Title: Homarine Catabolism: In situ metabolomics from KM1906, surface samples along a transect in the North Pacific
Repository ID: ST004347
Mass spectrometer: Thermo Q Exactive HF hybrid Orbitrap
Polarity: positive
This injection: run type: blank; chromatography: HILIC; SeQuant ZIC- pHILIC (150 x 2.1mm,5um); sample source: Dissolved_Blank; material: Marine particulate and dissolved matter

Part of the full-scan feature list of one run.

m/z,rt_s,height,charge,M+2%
250.047,644,2.2e4,-,-
157.170,644,1.6e4,-,-
129.041,645,2.6e4,-,-
170.154,645,1.7e4,-,-
358.202,645,1.7e4,-,-
256.166,645,1.7e4,-,-
332.186,645,1.4e4,-,-
429.968,645,1.4e4,-,-
215.038,646,4.0e4,-,-
529.928,646,2.8e4,-,-
325.033,646,2.1e4,-,-
189.985,646,2.0e4,-,-
381.298,646,2.0e4,-,-
211.097,646,1.7e4,-,-
607.906,646,1.6e4,-,-
155.043,646,1.5e4,-,-
447.979,646,1.5e4,-,-
179.056,647,6.8e4,-,-
84.058,647,3.0e4,-,-
139.112,647,1.9e4,-,-
133.061,647,1.8e4,-,-
385.099,647,1.6e4,-,-
171.074,648,3.4e4,-,-
279.975,648,2.5e4,-,-
222.113,648,1.9e4,-,-
107.061,648,1.7e4,-,-
73.085,648,1.4e4,-,-
216.067,648,1.4e4,-,-
201.038,649,2.3e4,-,-
94.042,649,2.1e4,-,-
176.007,649,1.9e4,-,-
507.946,649,1.6e4,-,-
227.270,649,1.6e4,-,-
153.127,649,1.4e4,-,-
304.900,650,1.6e4,-,-
129.102,650,1.6e4,-,-
288.059,650,1.5e4,-,-
110.072,651,6.1e4,-,-
183.102,651,1.7e4,-,-
158.071,651,1.6e4,-,-
131.082,651,1.6e4,-,-
94.078,654,7.2e4,-,-
109.076,654,1.8e4,-,-
357.099,654,1.6e4,-,-
193.134,654,1.4e4,-,-
213.074,655,2.8e4,-,-
130.134,655,1.6e4,-,-
171.051,656,4.4e4,-,-
212.165,656,1.4e4,-,-
134.100,657,3.1e4,-,-
185.117,657,1.5e4,-,-
343.054,658,5.1e4,-,-
111.081,658,2.3e4,-,-
177.030,659,5.3e4,-,-
101.108,659,3.7e4,-,-
243.002,659,2.5e4,-,-
164.981,659,1.5e4,-,-
332.985,659,3.2e4,-,-
212.040,659,3.0e4,-,-
553.871,659,1.5e4,-,-
166.050,660,1.8e4,-,-
124.041,660,1.7e4,-,-
252.046,660,1.5e4,-,-
212.212,660,1.4e4,-,-
176.139,661,2.1e4,-,-
140.126,661,1.7e4,-,-
142.948,662,1.5e4,-,-
186.149,662,1.5e4,-,-
132.077,663,5.4e4,-,-
343.154,663,1.4e4,-,-
77.039,664,2.5e4,-,-
92.071,664,2.2e4,-,-
171.102,664,1.5e4,-,-
356.280,665,1.5e4,-,-
258.110,665,1.4e4,-,-
340.348,665,1.4e4,-,-
268.893,667,1.5e4,-,-
115.087,668,1.8e4,-,-
498.796,668,1.6e4,-,-
274.910,668,1.5e4,-,-
220.933,669,1.4e4,-,-
452.881,670,1.8e4,-,-
148.060,670,1.5e4,-,-
130.050,670,1.4e4,-,-
124.051,670,1.4e4,-,-
476.814,670,1.4e4,-,-
216.123,671,2.6e4,-,-
358.201,671,2.1e4,-,-
360.181,671,1.7e4,-,-
98.061,671,1.4e4,-,-
238.986,672,2.5e4,-,-
314.886,672,1.6e4,-,-
166.065,672,1.5e4,-,-
249.185,672,1.5e4,-,-
101.079,672,1.5e4,-,-
318.028,672,1.5e4,-,-
174.113,672,1.4e4,-,-
219.936,673,2.0e4,-,-
253.946,673,1.7e4,-,-
482.837,673,1.7e4,-,-
100.040,673,1.7e4,-,-
183.102,673,1.4e4,-,-
151.097,674,1.7e4,-,-
384.358,674,1.5e4,-,-
246.099,674,1.4e4,-,-
120.066,675,2.0e4,-,-
60.058,675,5.0e4,-,-
574.853,675,1.6e4,-,-
143.011,675,1.5e4,-,-
284.295,675,1.5e4,-,-
136.062,675,1.4e4,-,-
210.998,676,3.4e4,-,-
242.223,676,1.7e4,-,-
304.900,676,1.7e4,-,-
217.004,676,1.6e4,-,-
360.852,677,1.6e4,-,-
480.862,677,1.5e4,-,-
179.064,677,1.4e4,-,-
86.097,678,1.9e4,-,-
147.080,678,1.6e4,-,-
278.203,678,1.4e4,-,-
147.076,679,3.0e4,-,-
380.859,679,2.1e4,-,-
319.930,679,1.8e4,-,-
318.896,679,1.8e4,-,-
185.154,679,1.7e4,-,-
374.853,679,1.6e4,-,-
216.160,679,1.4e4,-,-
124.041,680,2.0e4,-,-
158.081,680,1.7e4,-,-
133.061,681,2.0e4,-,-
115.050,681,1.6e4,-,-
417.847,681,1.4e4,-,-
139.027,682,5.5e4,-,-
416.051,682,1.6e4,-,-
65.020,682,1.6e4,-,-
72.045,682,1.5e4,-,-
146.092,683,5.4e4,-,-
106.972,684,1.8e4,-,-
288.290,684,1.7e4,-,-
159.065,684,1.4e4,-,-
155.043,685,1.8e4,-,-
274.932,686,2.5e4,-,-
161.009,686,2.3e4,-,-
564.985,686,1.9e4,-,-
68.050,686,1.8e4,-,-
252.046,686,1.6e4,-,-
102.067,686,1.5e4,-,-
145.097,687,1.7e4,-,-
73.040,687,1.7e4,-,-
124.051,687,1.6e4,-,-
84.081,687,1.6e4,-,-
97.051,687,1.5e4,-,-
334.090,687,1.4e4,-,-
727.086,689,4.2e4,-,-
556.989,689,3.7e4,-,-
656.949,689,2.0e4,-,-
139.050,689,1.8e4,-,-
374.041,690,3.3e4,-,-
570.985,690,2.9e4,-,-
77.039,690,2.8e4,-,-
648.963,690,2.6e4,-,-
396.395,690,2.5e4,-,-
161.129,690,2.4e4,-,-
749.067,690,2.3e4,-,-
227.272,690,1.7e4,-,-
356.280,690,1.7e4,-,-
419.001,691,7.2e4,-,-
530.993,691,4.7e4,-,-
705.104,691,3.7e4,-,-
634.966,691,3.5e4,-,-
391.011,691,2.4e4,-,-
712.943,691,1.9e4,-,-
122.060,691,1.7e4,-,-
430.036,691,1.7e4,-,-
564.144,691,1.6e4,-,-
509.011,692,6.4e4,-,-
765.071,692,2.4e4,-,-
496.979,692,2.2e4,-,-
412.994,692,1.9e4,-,-
127.087,692,1.9e4,-,-
143.107,692,1.9e4,-,-
106.066,692,1.8e4,-,-
186.149,692,1.8e4,-,-
452.018,692,1.7e4,-,-
415.017,692,1.7e4,-,-
113.060,692,1.6e4,-,-
212.212,693,1.7e4,-,-
578.971,693,1.6e4,-,-
90.055,693,6.4e4,-,-
60.058,693,5.9e4,-,-
652.934,693,1.8e4,-,-
116.082,693,1.8e4,-,-
159.076,693,1.6e4,-,-
147.080,693,1.5e4,-,-
117.066,694,5.1e4,-,-
228.105,694,1.6e4,-,-
99.056,695,7.2e4,-,-
103.051,695,4.7e4,-,-
340.348,695,1.8e4,-,-
